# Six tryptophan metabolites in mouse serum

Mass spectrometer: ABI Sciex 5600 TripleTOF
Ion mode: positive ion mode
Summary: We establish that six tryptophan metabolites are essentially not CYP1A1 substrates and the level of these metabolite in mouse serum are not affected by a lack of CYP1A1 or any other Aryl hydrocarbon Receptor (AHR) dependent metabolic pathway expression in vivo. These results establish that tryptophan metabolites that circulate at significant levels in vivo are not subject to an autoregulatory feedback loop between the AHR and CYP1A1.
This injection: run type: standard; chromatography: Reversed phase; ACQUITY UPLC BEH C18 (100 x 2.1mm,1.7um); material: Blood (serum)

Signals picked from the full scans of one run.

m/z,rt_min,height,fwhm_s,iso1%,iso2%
824.592,17.53,1.0e3,31,-,-
839.556,17.53,9.2e2,21,-,-
391.779,17.53,7.5e2,47,-,-
726.538,17.53,7.2e2,23,-,-
757.155,17.61,1.3e3,23,-,-
809.062,17.61,9.3e2,31,-,-
839.622,17.61,8.6e2,16,-,-
409.755,17.61,8.0e2,23,-,-
492.344,17.61,6.9e2,18,-,-
362.167,17.61,5.7e2,10,-,-
814.669,17.70,1.1e3,49,-,-
778.583,17.74,1.2e3,13,-,-
243.881,17.74,7.3e2,23,-,-
423.261,17.74,6.8e2,41,-,-
821.527,17.74,4.9e2,31,-,-
877.593,17.79,1.3e3,26,-,-
718.528,17.79,8.2e2,16,-,-
84.994,17.79,5.3e2,96,-,-
413.280,17.83,1.2e3,23,-,-
776.611,17.83,1.1e3,10,-,-
809.037,17.83,9.8e2,21,-,-
860.597,17.87,1.1e3,28,-,-
748.524,17.87,1.0e3,13,-,-
814.999,17.87,7.8e2,21,-,-
765.607,17.87,6.7e2,21,-,-
779.562,17.87,6.4e2,28,-,-
692.559,17.87,5.6e2,23,-,-
810.080,17.92,1.2e3,18,-,-
800.044,17.92,1.2e3,39,-,-
844.517,17.92,1.1e3,10,-,-
409.244,17.92,8.2e2,23,-,-
421.253,17.92,7.6e2,21,-,-
846.532,17.92,7.0e2,21,-,-
441.211,17.92,6.8e2,31,-,-
842.571,17.92,6.5e2,13,-,-
828.607,17.96,9.6e2,16,-,-
782.124,17.96,6.9e2,23,-,-
423.254,17.96,6.8e2,23,-,-
69.993,17.96,6.1e2,34,-,-
757.168,18.00,8.0e2,16,-,-
721.553,18.04,1.3e3,18,-,-
420.261,18.04,1.2e3,13,-,-
792.054,18.04,1.1e3,28,56,-
826.045,18.04,8.8e2,16,-,-
866.564,18.09,1.2e3,13,-,-
862.628,18.09,1.1e3,23,-,-
363.161,18.09,9.1e2,28,-,-
406.250,18.09,8.8e2,44,-,-
868.705,18.13,1.1e3,16,-,-
184.072,18.13,1.1e3,31,-,-
889.529,18.13,6.7e2,18,-,-
78.999,18.17,3.2e2,21,-,-
432.259,18.22,1.0e3,26,-,-
839.622,18.22,8.4e2,26,-,-
508.367,18.22,5.6e2,47,-,-
60.044,18.22,4.4e2,39,-,-
752.556,18.26,1.0e3,65,-,-
748.577,18.30,1.1e3,67,-,-
821.076,18.35,1.0e3,26,-,-
809.093,18.35,8.0e2,13,-,-
443.337,18.35,5.9e2,21,-,-
524.450,18.35,5.1e2,13,-,-
85.940,18.35,4.6e2,21,-,-
413.323,18.39,1.1e3,18,-,-
745.605,18.39,1.0e3,16,-,-
809.040,18.43,1.1e3,21,-,-
790.529,18.43,9.6e2,41,-,-
384.249,18.43,4.3e2,39,-,-
799.036,18.48,1.1e3,18,-,-
816.040,18.52,1.2e3,16,-,-
874.575,18.52,1.2e3,31,-,-
815.619,18.52,1.1e3,28,-,-
309.130,18.56,1.2e3,21,-,-
397.179,18.56,8.2e2,23,-,-
409.248,18.61,1.2e3,28,-,-
98.961,18.61,5.7e2,13,-,-
876.561,18.65,9.4e2,18,-,-
387.575,18.65,4.9e2,23,-,-
387.845,18.65,4.9e2,23,-,-
388.944,18.65,3.7e2,23,-,-
390.010,18.65,2.5e2,23,-,-
920.210,18.69,1.1e3,26,-,-
100.956,18.69,4.4e2,18,-,-
823.620,18.74,1.1e3,23,-,-
508.364,18.74,1.0e3,23,-,-
124.086,18.74,9.6e2,26,-,-
823.603,18.78,1.3e3,18,-,-
309.133,18.86,9.1e2,34,-,-
390.771,18.86,8.7e2,36,-,-
857.562,18.91,8.5e2,18,-,-
383.977,18.91,7.2e2,28,-,-
213.109,18.91,4.8e2,34,-,-
90.507,18.91,3.5e2,28,-,-
84.994,18.95,6.6e2,16,-,-
387.570,18.95,5.0e2,28,-,-
115.964,18.95,3.5e2,31,-,-
799.539,19.04,7.9e2,16,-,-
627.533,19.04,7.0e2,21,-,-
85.940,19.04,2.0e2,31,-,-
843.524,19.08,1.0e3,18,-,-
821.596,19.12,1.3e3,16,-,-
770.576,19.12,1.0e3,18,-,-
250.180,19.12,4.6e2,16,-,-
339.163,19.17,1.3e3,13,-,-
507.358,19.17,8.6e2,21,-,-
404.789,19.17,6.0e2,16,-,-
443.334,19.21,4.0e2,18,-,-
108.082,19.21,2.5e2,21,-,-
415.248,19.25,1.3e3,23,-,-
441.264,19.30,5.6e2,8,-,-
103.956,19.30,3.4e2,8,-,-
116.070,19.30,1.6e2,16,-,-
78.999,19.30,1.2e2,21,-,-
60.044,19.34,3.7e2,31,-,-
213.110,19.34,1.8e2,13,-,-
173.077,19.34,1.7e2,28,-,-
392.286,19.34,1.4e2,18,-,-
353.831,19.43,2.7e2,13,-,-
61.040,19.43,2.1e2,31,-,-
354.832,19.43,1.2e2,13,-,-
312.806,19.47,4.0e2,13,-,-
331.883,19.47,3.1e2,18,-,-
243.884,19.47,3.0e2,26,-,-
341.806,19.47,2.0e2,16,-,-
362.784,19.47,1.4e2,23,-,-
135.926,19.47,1.3e2,16,-,-
210.886,19.47,1.2e2,16,-,-
158.003,19.47,1.2e2,21,-,-
309.203,19.47,9.6e1,16,-,-
212.880,19.51,6.8e2,18,-,-
253.908,19.51,5.3e2,18,23,-
213.887,19.51,4.6e2,16,-,-
329.809,19.51,4.3e2,23,-,-
429.734,19.51,4.3e2,13,-,-
371.837,19.51,3.8e2,10,-,-
313.811,19.51,3.2e2,13,-,-
430.735,19.51,3.0e2,13,-,-
286.882,19.51,2.7e2,28,-,-
245.855,19.51,2.0e2,18,-,-
255.835,19.51,1.8e2,10,-,-
251.914,19.51,1.5e2,10,-,-
370.835,19.56,8.4e2,23,-,-
148.932,19.56,4.4e2,23,-,-
283.826,19.56,3.8e2,13,-,-
360.809,19.56,2.0e2,18,-,-
479.709,19.60,3.7e2,21,-,-
455.791,19.64,1.8e2,16,-,-
260.886,19.64,1.5e2,21,-,-
104.958,19.68,3.9e2,23,-,-
382.787,19.68,2.8e2,16,-,-
313.141,19.68,2.0e2,26,-,-
435.716,19.68,2.0e2,16,-,-
299.821,19.68,1.5e2,16,-,-
495.814,19.73,3.3e2,18,-,-
444.755,19.73,2.9e2,16,-,-
399.757,19.73,2.8e2,16,-,-
445.749,19.73,2.5e2,18,-,-
330.817,19.73,2.0e2,23,-,-
436.788,19.73,1.5e2,16,-,-
419.781,19.73,1.2e2,13,-,-
305.889,19.77,2.0e2,16,-,-
391.786,19.77,1.9e2,23,-,-
513.815,19.81,4.4e2,23,-,-
492.814,19.81,2.6e2,18,-,-
410.787,19.81,2.4e2,16,-,-
